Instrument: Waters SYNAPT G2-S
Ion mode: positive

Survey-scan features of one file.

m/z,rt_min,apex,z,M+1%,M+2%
512.416,1.34,3.7e3,-,-,-
465.342,1.34,2.1e3,-,-,-
468.388,1.39,5.2e3,-,-,-
620.228,1.39,3.2e3,-,-,-
121.966,1.39,2.6e3,-,-,-
741.462,1.39,1.7e3,-,-,-
352.320,1.44,5.2e3,-,-,-
84.960,1.44,5.1e3,-,-,-
103.956,1.44,3.7e3,-,-,-
363.310,1.44,3.3e3,-,-,-
144.982,1.44,3.0e3,-,-,-
139.050,1.44,1.6e3,-,-,-
719.947,1.57,2.3e3,-,-,-
194.118,1.62,3.0e3,-,-,-
184.074,1.67,1.3e4,-,-,-
222.113,1.72,2.0e3,-,-,-
185.129,1.72,1.5e3,-,-,-
565.854,1.77,1.7e3,-,-,-
513.366,1.77,1.7e3,-,-,-
104.107,1.82,7.7e3,-,-,-
400.379,1.82,4.8e3,-,-,-
516.299,1.82,3.1e3,-,-,-
256.263,1.87,1.2e4,-,-,-
376.319,1.87,5.2e3,-,-,-
392.290,1.87,3.8e3,-,-,-
540.446,1.87,3.3e3,-,-,-
336.129,1.87,2.6e3,-,-,-
104.071,1.87,1.7e3,-,-,-
372.347,1.92,1.1e4,-,-,-
496.420,1.92,2.7e3,-,-,-
394.301,1.92,2.0e3,-,-,-
475.365,1.92,1.7e3,-,-,-
590.421,1.92,1.6e3,-,-,-
727.951,2.00,2.0e3,-,-,-
195.149,2.00,2.0e3,-,-,-
240.171,2.00,2.0e3,-,-,-
118.123,2.00,1.9e3,-,-,-
654.409,2.00,1.8e3,-,-,-
313.273,2.00,1.8e3,-,-,-
174.128,2.00,1.6e3,-,-,-
513.322,2.00,1.5e3,-,-,-
519.041,2.05,1.7e3,-,-,-
95.086,2.10,1.9e3,-,-,-
965.719,2.10,1.6e3,-,-,-
85.101,2.10,1.6e3,-,-,-
952.577,2.15,1.9e3,-,-,-
1097.798,2.15,1.6e3,-,-,-
504.365,2.15,1.5e3,-,-,-
210.160,2.20,1.9e3,-,-,-
546.398,2.25,1.6e3,-,-,-
243.122,2.25,1.6e3,-,-,-
183.133,2.25,1.5e3,-,-,-
130.159,2.30,4.6e3,-,-,-
170.129,2.35,1.5e3,-,-,-
139.050,2.35,1.5e3,-,-,-
121.040,2.40,2.8e3,-,-,-
239.089,2.40,2.0e3,-,-,-
164.128,2.48,4.0e3,-,-,-
530.375,2.48,1.7e3,-,-,-
421.327,2.48,1.6e3,-,-,-
331.215,2.48,1.5e3,-,-,-
172.170,2.48,1.5e3,-,-,-
836.591,2.53,1.9e3,-,-,-
231.251,2.53,1.8e3,-,-,-
481.294,2.53,1.7e3,-,-,-
264.131,2.53,1.6e3,-,-,-
133.068,2.58,1.8e3,-,-,-
344.227,2.63,1.6e3,-,-,-
579.863,2.63,1.5e3,-,-,-
469.357,2.68,1.6e3,-,-,-
1084.657,2.68,1.6e3,-,-,-
236.167,2.74,6.0e3,-,-,-
503.327,2.74,2.0e3,-,-,-
312.167,2.74,1.8e3,-,-,-
123.117,2.74,1.7e3,-,-,-
198.186,2.74,1.5e3,-,-,-
311.313,2.79,3.7e3,-,-,-
132.102,2.79,2.6e3,-,-,-
193.158,2.79,1.5e3,-,-,-
139.087,2.84,2.0e3,-,-,-
365.161,2.84,1.9e3,-,-,-
333.147,2.84,1.7e3,-,-,-
740.463,2.89,1.8e3,-,-,-
242.284,2.89,1.7e3,-,-,-
581.894,2.89,1.6e3,-,-,-
124.076,2.97,1.7e3,-,-,-
169.117,3.02,1.9e3,-,-,-
409.181,3.02,1.9e3,-,-,-
227.176,3.07,3.8e3,-,-,-
600.466,3.12,1.5e3,-,-,-
351.099,3.17,5.9e3,-,-,-
165.138,3.17,3.1e3,-,-,-
513.323,3.17,1.7e3,-,-,-
125.987,3.17,1.6e3,-,-,-
277.104,3.22,2.5e3,-,-,-
118.123,3.22,1.6e3,-,-,-
199.181,3.27,1.9e3,-,-,-
368.425,3.37,7.0e3,-,-,-
400.380,3.37,3.3e3,-,-,-
543.339,3.37,2.5e3,-,-,-
